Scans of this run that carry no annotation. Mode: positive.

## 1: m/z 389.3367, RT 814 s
100.9628 = 0.12 | 128.1107 = 0.13 | 143.0024 = 0.14 | 147.1153 = 0.12
149.0235 = 1.00 | 167.0330 = 0.12 | 172.1372 = 0.13 | 184.8802 = 0.12
343.1847 = 0.13 | 389.3405 = 0.15

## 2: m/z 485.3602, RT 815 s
68.9905 = 0.11 | 119.0806 = 0.10 | 135.1179 = 0.10 | 149.0601 = 0.12
177.1677 = 0.12 | 184.8900 = 0.10 | 258.0896 = 0.11 | 399.1349 = 0.11
482.4317 = 0.10 | 485.3589 = 1.00

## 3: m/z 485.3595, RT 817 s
116.0161 = 0.07 | 167.0379 = 0.07 | 229.1284 = 0.08 | 272.2169 = 0.07
343.2199 = 0.11 | 371.2191 = 0.07 | 405.1902 = 0.07 | 483.3297 = 0.06
483.3863 = 0.06 | 485.3561 = 1.00

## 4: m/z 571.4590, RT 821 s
140.0648 = 0.69 | 163.1127 = 0.77 | 185.1183 = 0.70 | 236.1897 = 0.89
268.9407 = 0.70 | 291.2316 = 0.69 | 376.1568 = 0.68 | 463.1263 = 0.69
564.2625 = 0.77 | 569.3918 = 1.00

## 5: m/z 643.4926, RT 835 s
157.1066 = 0.14 | 199.0981 = 0.14 | 219.1376 = 0.20 | 235.1704 = 0.15
438.3231 = 0.11 | 438.7976 = 0.12 | 545.3384 = 0.11 | 614.3780 = 0.14
641.4776 = 0.28 | 643.4905 = 1.00

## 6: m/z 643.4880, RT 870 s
103.0751 = 0.11 | 161.0555 = 0.12 | 166.1225 = 0.12 | 255.1637 = 0.11
256.9035 = 0.11 | 340.1566 = 0.11 | 351.7170 = 0.12 | 370.1634 = 0.13
640.9002 = 0.11 | 643.4857 = 1.00

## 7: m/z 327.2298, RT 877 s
115.9615 = 0.10 | 215.8872 = 0.21 | 230.8874 = 0.10 | 233.9001 = 0.17
235.8976 = 0.11 | 239.8774 = 0.10 | 258.8795 = 0.10 | 261.8915 = 0.10
325.2193 = 0.17 | 327.2285 = 1.00

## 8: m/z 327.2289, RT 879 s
115.9629 = 0.16 | 116.9693 = 0.08 | 186.2215 = 0.07 | 210.8808 = 0.06
215.8903 = 0.13 | 233.8973 = 0.07 | 235.8898 = 0.11 | 238.8813 = 0.09
325.2237 = 0.12 | 327.2268 = 1.00

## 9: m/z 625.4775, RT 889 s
275.1608 = 0.16 | 287.9511 = 0.22 | 413.9872 = 0.18 | 475.9888 = 0.17
558.0204 = 0.16 | 566.1349 = 0.16 | 622.0264 = 1.00 | 622.0975 = 0.22
623.0291 = 0.31 | 623.3811 = 0.63

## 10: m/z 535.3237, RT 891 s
172.9863 = 0.14 | 187.0275 = 0.15 | 199.0676 = 0.15 | 215.0362 = 0.14
336.8062 = 0.20 | 357.2486 = 0.16 | 381.7963 = 0.25 | 527.3315 = 0.15
532.3600 = 0.22 | 535.3207 = 1.00

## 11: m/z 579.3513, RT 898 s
175.0182 = 0.10 | 191.0311 = 0.08 | 213.1863 = 0.08 | 414.7413 = 0.08
446.0946 = 0.09 | 554.0354 = 0.09 | 576.4156 = 0.08 | 576.9315 = 0.11
577.2750 = 0.09 | 579.3497 = 1.00

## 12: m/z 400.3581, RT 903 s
130.9706 = 0.07 | 134.9934 = 0.07 | 157.0147 = 0.10 | 172.1321 = 0.09
201.0186 = 0.10 | 297.2946 = 0.07 | 327.1766 = 0.06 | 345.0943 = 0.07
398.3381 = 0.07 | 400.3554 = 1.00

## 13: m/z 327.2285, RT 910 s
186.2167 = 0.11 | 192.8735 = 0.18 | 215.8918 = 0.23 | 218.8881 = 0.13
220.8683 = 0.16 | 232.8664 = 0.11 | 233.8979 = 0.21 | 235.8912 = 0.11
325.2114 = 0.20 | 327.2293 = 1.00

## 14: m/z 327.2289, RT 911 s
210.8826 = 0.14 | 215.8850 = 0.29 | 222.8638 = 0.13 | 230.8614 = 0.09
232.8638 = 0.10 | 237.8916 = 0.11 | 243.8802 = 0.16 | 263.8891 = 0.11
325.2104 = 0.15 | 327.2270 = 1.00

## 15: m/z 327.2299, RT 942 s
117.9599 = 0.28 | 212.8765 = 0.27 | 215.8897 = 0.19 | 220.8673 = 0.30
228.8917 = 0.20 | 230.8934 = 0.22 | 233.8995 = 0.29 | 243.8888 = 0.22
325.2169 = 0.27 | 327.2307 = 1.00

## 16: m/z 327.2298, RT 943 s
115.9651 = 0.15 | 192.8727 = 0.14 | 215.8889 = 0.24 | 230.8910 = 0.18
233.9011 = 0.26 | 235.8951 = 0.13 | 243.8835 = 0.20 | 261.8921 = 0.19
325.2140 = 0.14 | 327.2296 = 1.00

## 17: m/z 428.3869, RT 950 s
115.9647 = 0.08 | 148.0137 = 0.05 | 179.0007 = 0.06 | 184.9858 = 0.09
245.0883 = 0.05 | 277.9301 = 0.06 | 361.9672 = 0.06 | 371.2230 = 0.06
399.3575 = 0.05 | 428.3866 = 1.00

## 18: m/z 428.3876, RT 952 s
173.0357 = 0.10 | 174.9918 = 0.07 | 187.0053 = 0.07 | 189.0045 = 0.09
213.0149 = 0.08 | 226.9552 = 0.09 | 227.0783 = 0.07 | 374.0318 = 0.07
385.2556 = 0.07 | 428.3872 = 1.00

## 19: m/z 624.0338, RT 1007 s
393.9679 = 0.04 | 413.9749 = 0.03 | 415.9720 = 0.04 | 455.9869 = 0.03
475.9911 = 0.03 | 477.9865 = 0.06 | 540.0040 = 0.15 | 541.0082 = 0.03
558.0135 = 0.06 | 622.0283 = 1.00

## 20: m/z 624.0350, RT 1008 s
331.9500 = 0.03 | 393.9700 = 0.04 | 413.9750 = 0.02 | 455.9864 = 0.03
475.9917 = 0.05 | 477.9899 = 0.06 | 540.0041 = 0.14 | 558.0157 = 0.06
622.0291 = 1.00 | 624.0325 = 0.03

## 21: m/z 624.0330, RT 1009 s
393.9694 = 0.04 | 413.9756 = 0.03 | 455.9845 = 0.03 | 475.9920 = 0.04
477.9883 = 0.08 | 540.0055 = 0.16 | 541.0048 = 0.03 | 558.0151 = 0.06
622.0284 = 1.00 | 624.0306 = 0.04

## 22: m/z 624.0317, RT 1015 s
393.9693 = 0.04 | 413.9754 = 0.03 | 415.9704 = 0.03 | 455.9849 = 0.04
475.9910 = 0.04 | 477.9877 = 0.06 | 540.0045 = 0.15 | 558.0152 = 0.06
622.0286 = 1.00 | 624.0347 = 0.04

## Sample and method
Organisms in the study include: Homo sapiens, Rattus norvegicus
Acquired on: maXis
Preparation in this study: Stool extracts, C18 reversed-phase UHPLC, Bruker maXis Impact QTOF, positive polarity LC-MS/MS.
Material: stool
Method: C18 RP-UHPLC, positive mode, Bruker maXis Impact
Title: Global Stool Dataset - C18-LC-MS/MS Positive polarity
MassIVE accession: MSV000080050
